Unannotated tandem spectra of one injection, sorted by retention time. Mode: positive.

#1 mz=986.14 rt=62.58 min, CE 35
<pre>
518.821/28
759.025/18
821.269/25
825.708/28
881.646/22
883.446/19
893.890/41
917.951/31
956.888/53
965.504/100
</pre>

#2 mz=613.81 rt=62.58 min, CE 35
<pre>
253.780/57
360.127/77
423.292/67
516.856/55
527.076/60
528.364/81
537.349/36
553.277/100
595.375/73
596.272/70
</pre>

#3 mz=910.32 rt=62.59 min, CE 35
<pre>
609.935/4
620.642/9
657.354/74
731.129/31
766.777/24
856.831/60
890.648/53
891.812/100
</pre>

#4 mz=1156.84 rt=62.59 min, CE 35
<pre>
743.440/8
836.023/40
864.838/21
879.237/28
893.596/100
977.989/15
989.881/92
1138.251/25
</pre>

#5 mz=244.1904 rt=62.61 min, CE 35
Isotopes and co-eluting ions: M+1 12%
<pre>
226.124/100
</pre>

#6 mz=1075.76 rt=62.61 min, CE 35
<pre>
805.992/10
945.203/34
955.560/100
</pre>

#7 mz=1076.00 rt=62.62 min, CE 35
<pre>
625.576/14
779.150/10
791.852/53
921.206/14
922.451/18
1009.251/100
1036.991/21
1037.738/55
1040.745/35
1066.762/22
</pre>

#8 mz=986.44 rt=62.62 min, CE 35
<pre>
620.560/29
676.908/20
754.823/22
867.997/55
870.154/100
876.660/23
938.316/79
943.213/39
961.306/37
969.611/82
</pre>

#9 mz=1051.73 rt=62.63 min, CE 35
<pre>
852.370/47
986.902/100
987.942/51
991.700/37
</pre>

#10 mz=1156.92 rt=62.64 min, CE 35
<pre>
411.012/3
678.926/9
898.665/6
1093.846/100
1094.747/5
1097.003/7
</pre>

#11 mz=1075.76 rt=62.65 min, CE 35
<pre>
432.878/80
567.284/38
572.084/100
709.762/47
821.792/63
</pre>

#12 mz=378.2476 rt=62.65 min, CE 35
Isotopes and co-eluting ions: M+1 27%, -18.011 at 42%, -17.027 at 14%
<pre>
135.098/32
151.064/42
203.080/26
243.175/58
275.285/34
332.871/33
336.864/26
342.995/100
359.973/82
361.057/52
</pre>

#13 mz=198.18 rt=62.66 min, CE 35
<pre>
81.037/16
82.915/100
96.933/67
100.049/13
111.038/19
114.091/22
121.035/39
138.935/13
156.935/31
163.151/26
</pre>

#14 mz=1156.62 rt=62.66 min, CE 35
<pre>
562.837/17
919.664/100
980.095/25
</pre>

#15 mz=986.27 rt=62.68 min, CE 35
<pre>
719.548/45
825.958/42
862.111/62
863.716/38
867.559/93
868.163/100
896.932/46
939.911/76
941.654/59
965.387/82
</pre>

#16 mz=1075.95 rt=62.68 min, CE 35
<pre>
682.142/73
825.866/100
971.062/47
980.123/37
</pre>

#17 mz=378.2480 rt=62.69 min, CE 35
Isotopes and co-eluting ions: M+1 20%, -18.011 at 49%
<pre>
137.010/17
154.889/35
164.991/18
215.998/18
216.888/32
329.053/37
342.843/78
358.872/24
359.965/97
361.083/100
</pre>

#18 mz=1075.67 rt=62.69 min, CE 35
<pre>
344.609/100
</pre>

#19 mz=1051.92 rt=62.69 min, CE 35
<pre>
438.294/5
601.486/43
624.407/6
812.506/100
898.584/8
940.845/66
946.887/23
1016.583/15
1049.352/8
</pre>

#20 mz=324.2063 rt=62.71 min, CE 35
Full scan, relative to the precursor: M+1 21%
<pre>
212.079/3
268.165/100
</pre>

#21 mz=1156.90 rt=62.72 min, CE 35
<pre>
907.142/53
1071.564/100
1096.793/51
</pre>

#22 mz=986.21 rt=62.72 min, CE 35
<pre>
726.421/33
742.799/56
755.317/24
788.658/23
863.452/23
897.543/100
940.391/87
965.479/27
966.530/27
967.910/58
</pre>

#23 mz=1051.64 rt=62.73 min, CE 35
<pre>
809.197/11
998.436/100
</pre>

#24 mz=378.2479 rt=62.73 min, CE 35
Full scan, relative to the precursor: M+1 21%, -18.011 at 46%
<pre>
134.897/14
145.015/46
157.129/14
241.029/13
249.003/12
311.125/37
342.989/73
360.103/100
361.035/40
363.159/15
</pre>

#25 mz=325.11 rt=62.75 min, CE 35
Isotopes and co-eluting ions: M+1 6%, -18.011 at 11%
<pre>
268.115/100
269.139/69
271.093/6
281.222/3
289.137/13
307.265/14
</pre>

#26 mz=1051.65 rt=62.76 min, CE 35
<pre>
658.773/23
885.910/100
910.087/63
1007.173/29
1033.729/28
</pre>

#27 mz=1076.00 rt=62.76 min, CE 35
<pre>
377.403/48
425.228/25
664.155/100
717.991/18
1020.924/27
</pre>

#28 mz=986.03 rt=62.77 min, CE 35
<pre>
625.230/20
653.541/81
675.227/92
719.331/100
733.529/23
742.332/60
930.245/76
967.478/30
</pre>

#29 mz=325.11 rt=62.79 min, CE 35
<pre>
162.873/11
182.926/7
213.123/7
258.714/6
268.175/70
269.258/100
271.078/6
284.093/5
288.743/24
307.182/20
</pre>

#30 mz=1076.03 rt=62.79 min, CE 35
<pre>
899.012/9
1015.432/100
</pre>

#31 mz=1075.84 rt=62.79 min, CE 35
<pre>
343.404/9
538.944/10
792.366/100
825.599/10
879.272/19
931.186/8
954.552/25
984.919/11
994.044/6
1054.638/13
</pre>

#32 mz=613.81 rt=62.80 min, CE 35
<pre>
303.179/43
307.196/100
392.120/80
465.004/31
478.217/45
531.269/24
533.446/31
575.011/70
576.285/23
596.402/27
</pre>

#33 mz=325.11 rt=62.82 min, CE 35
<pre>
205.016/4
212.119/15
212.942/5
268.175/65
269.211/100
271.301/3
279.108/2
288.986/31
307.033/20
</pre>

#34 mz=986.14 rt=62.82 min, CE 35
<pre>
441.406/33
719.553/31
820.161/71
863.746/34
865.379/100
901.357/37
917.954/77
924.146/60
966.508/63
970.087/63
</pre>

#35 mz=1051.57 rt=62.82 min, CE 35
<pre>
637.727/14
928.593/27
932.635/27
935.992/27
996.011/100
1016.185/41
</pre>

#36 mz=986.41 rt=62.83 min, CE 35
<pre>
671.448/68
711.674/69
792.080/100
798.202/21
850.723/27
865.148/27
884.565/41
942.433/37
953.078/40
968.651/40
</pre>

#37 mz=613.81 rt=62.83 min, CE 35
<pre>
299.374/26
311.230/55
361.160/24
499.155/27
540.330/55
542.552/29
554.900/69
569.644/30
595.057/100
598.240/51
</pre>

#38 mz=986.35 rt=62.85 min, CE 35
<pre>
548.101/44
564.561/66
743.912/31
884.415/67
897.059/58
900.818/67
939.888/65
954.792/37
962.464/100
969.544/52
</pre>

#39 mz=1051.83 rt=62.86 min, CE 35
<pre>
690.939/100
</pre>

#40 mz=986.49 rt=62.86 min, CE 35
<pre>
658.677/7
748.896/39
867.604/49
918.144/13
928.697/8
937.636/20
943.173/23
965.552/100
967.998/9
972.724/11
</pre>

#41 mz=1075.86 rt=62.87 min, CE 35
<pre>
503.623/15
820.141/100
994.379/8
1033.479/12
</pre>

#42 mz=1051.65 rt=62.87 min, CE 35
<pre>
328.732/59
673.097/26
881.259/100
</pre>

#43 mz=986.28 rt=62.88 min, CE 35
<pre>
437.311/13
464.150/16
568.081/20
678.551/28
825.497/19
881.458/32
883.260/15
918.970/14
963.068/67
969.736/100
</pre>

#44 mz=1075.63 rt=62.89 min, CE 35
<pre>
974.185/58
996.730/100
1045.429/10
</pre>

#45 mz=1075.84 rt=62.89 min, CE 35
<pre>
742.499/28
786.528/100
1012.044/11
1017.574/11
</pre>

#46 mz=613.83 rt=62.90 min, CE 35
<pre>
366.074/100
438.391/19
548.262/22
551.664/74
552.564/19
577.176/16
578.212/24
579.084/44
595.196/81
597.438/39
</pre>

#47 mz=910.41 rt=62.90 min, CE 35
<pre>
489.277/50
764.182/39
872.307/32
873.723/100
</pre>

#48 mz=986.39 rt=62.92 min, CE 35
<pre>
719.200/36
726.047/40
787.391/20
828.168/21
917.904/48
942.100/40
945.183/19
966.130/67
971.066/92
974.591/100
</pre>

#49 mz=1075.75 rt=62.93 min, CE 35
<pre>
385.458/11
648.858/100
923.755/19
</pre>

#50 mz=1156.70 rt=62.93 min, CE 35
<pre>
397.132/70
615.043/73
858.722/100
1139.917/56
</pre>

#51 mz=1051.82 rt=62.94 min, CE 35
<pre>
674.761/100
</pre>

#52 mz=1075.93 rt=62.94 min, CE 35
<pre>
367.382/40
570.764/44
654.456/56
742.248/44
864.659/100
954.351/64
976.781/78
1000.818/55
1016.033/65
1037.955/64
</pre>

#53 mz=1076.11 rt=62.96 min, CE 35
<pre>
755.169/46
786.232/57
792.054/43
865.227/26
865.856/27
999.170/14
1003.851/17
1014.557/60
1025.098/100
1037.458/19
</pre>

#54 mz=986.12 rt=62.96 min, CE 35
<pre>
327.143/14
439.206/10
563.448/21
683.836/66
717.766/18
725.972/15
906.139/14
942.848/28
960.154/64
969.440/100
</pre>

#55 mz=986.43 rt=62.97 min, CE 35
<pre>
643.233/16
719.168/23
742.989/16
870.204/69
920.772/31
937.486/100
938.180/20
960.494/77
966.687/43
967.745/18
</pre>

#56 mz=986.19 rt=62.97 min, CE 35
<pre>
421.311/3
722.931/38
742.598/4
786.640/28
940.387/5
941.162/49
948.985/73
968.745/12
969.366/100
972.286/10
</pre>

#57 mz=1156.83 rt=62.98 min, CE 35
<pre>
937.940/17
1031.679/61
1034.844/11
1141.458/100
1142.889/42
1144.149/15
</pre>

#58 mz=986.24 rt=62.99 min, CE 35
<pre>
693.505/37
712.394/8
730.982/10
739.726/21
755.223/23
840.039/7
859.645/6
864.721/21
968.205/100
</pre>

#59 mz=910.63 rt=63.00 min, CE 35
<pre>
500.657/100
533.440/45
577.068/39
761.108/64
793.977/50
883.408/50
</pre>

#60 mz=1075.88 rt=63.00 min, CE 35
<pre>
387.196/56
419.804/100
535.616/20
742.493/63
857.539/15
864.797/53
1034.028/24
1044.362/29
1057.873/26
</pre>

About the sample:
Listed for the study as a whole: food metagenome, blank sample
Acquired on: LTQ-FT (Thermo Fisher Scientific)
This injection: organism: food metagenome; food: Liquid milk
Dataset: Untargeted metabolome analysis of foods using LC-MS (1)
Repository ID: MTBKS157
